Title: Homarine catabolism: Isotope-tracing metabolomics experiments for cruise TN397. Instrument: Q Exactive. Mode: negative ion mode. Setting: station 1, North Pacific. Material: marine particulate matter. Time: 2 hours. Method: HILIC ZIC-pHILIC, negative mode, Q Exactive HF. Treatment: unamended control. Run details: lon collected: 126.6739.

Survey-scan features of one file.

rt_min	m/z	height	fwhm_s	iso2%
21.09	137.9397	1.4e5	89	-
21.09	103.0139	4.9e4	35	-
21.11	76.9902	3.9e5	7	-
21.11	214.0808	9.9e4	11	-
21.11	61.0431	4.9e4	5	-
21.12	101.0346	1.4e5	29	-
21.12	123.0303	7.7e4	51	-
21.12	182.0566	6.5e4	36	-
21.12	122.0714	6.3e4	65	-
21.12	160.0703	5.5e4	30	-
21.12	283.2647	5.1e4	40	-
21.12	242.1048	4.8e4	12	-
21.12	272.9244	4.7e4	10	-
21.12	99.0077	4.7e4	36	-
21.12	100.9982	4.5e4	8	-
21.12	204.0524	3.8e4	5	-
21.14	135.9442	3.3e5	163	-
21.14	150.0301	1.5e5	61	-
21.14	180.0774	7.2e4	57	-
21.14	177.0413	7.0e4	41	-
21.14	155.0455	6.8e4	70	-
21.16	168.0772	6.8e4	101	-
21.16	127.0140	6.4e4	96	-
21.16	241.0846	6.3e4	14	-
21.16	217.0730	5.6e4	8	-
21.16	164.0652	5.2e4	9	-
21.16	220.0840	4.7e4	10	-
21.16	114.0551	4.7e4	29	-
21.16	109.0034	4.6e4	8	-
21.16	108.0274	4.5e4	9	-
21.16	139.0617	4.4e4	16	-
21.17	208.9498	6.4e4	47	-
21.17	230.0683	4.8e4	12	-
21.17	82.0481	3.8e4	8	-
21.19	67.0289	2.8e5	136	-
21.19	61.0271	1.0e5	22	-
21.19	205.1595	5.1e4	27	-
21.19	112.9846	5.1e4	24	-
21.20	93.0447	1.0e5	27	-
21.20	185.0464	7.7e4	19	-
21.20	176.0825	7.7e4	15	-
21.20	156.9424	5.7e4	51	-
21.20	232.0841	5.5e4	70	-
21.20	61.0369	5.5e4	6	-
21.20	243.1002	5.1e4	6	-
21.22	124.0578	4.4e4	6	-
21.23	207.9530	5.8e4	10	-
21.25	214.0815	1.1e5	6	-
21.25	80.9654	4.5e4	13	-
21.25	222.9299	4.3e4	6	-
21.25	256.9467	4.2e4	16	-
21.26	92.0495	1.3e5	54	-
21.28	99.0441	6.1e4	12	-
21.29	126.0187	3.9e4	13	-
21.31	123.0384	6.6e4	71	-
21.31	115.0059	6.0e4	28	-
21.31	156.0407	5.0e4	36	-
21.34	164.0573	5.5e4	8	-
21.34	110.0369	4.7e4	17	-
21.34	207.9530	4.1e4	5	-
21.36	89.0134	2.8e5	59	-
21.36	146.0352	2.0e5	73	-
21.36	216.0890	1.2e5	56	-
21.36	78.9178	1.1e5	16	-
21.36	85.0032	7.7e4	103	-
21.36	155.0356	7.4e4	10	-
21.36	66.0166	7.0e4	38	-
21.36	96.0445	6.5e4	68	-
21.36	211.0735	6.4e4	7	-
21.36	217.0728	6.2e4	6	-
21.36	124.0391	6.1e4	44	-
21.36	144.0196	5.0e4	25	-
21.36	143.0706	4.8e4	13	-
21.36	108.0323	4.8e4	10	-
21.36	82.0482	4.6e4	15	-
21.36	199.1702	4.1e4	8	-
21.37	119.0241	2.6e5	99	-
21.37	135.0303	1.5e5	65	-
21.37	159.0305	9.2e4	9	-
21.37	115.0503	7.0e4	70	-
21.37	149.0349	6.7e4	24	-
21.37	125.0712	5.4e4	91	-
21.37	219.0885	4.8e4	11	-
21.37	131.0435	4.0e4	11	-
21.39	111.0190	3.3e5	95	-
21.39	149.0461	3.0e5	94	-
21.39	113.0346	2.8e5	62	-
21.39	94.0036	1.9e5	24	-
21.39	127.0504	1.5e5	71	-
21.39	151.0618	1.1e5	46	-
21.39	115.0139	9.7e4	22	-
21.39	137.0541	7.8e4	71	-
21.39	162.0303	7.4e4	60	-
21.39	199.0734	6.6e4	21	-
21.39	118.0037	5.7e4	15	-
21.39	185.0464	5.0e4	27	-
21.39	189.0414	4.7e4	19	-
21.40	161.0462	2.3e5	92	-
21.40	138.0301	1.7e5	21	-
21.40	108.0557	1.5e5	18	-
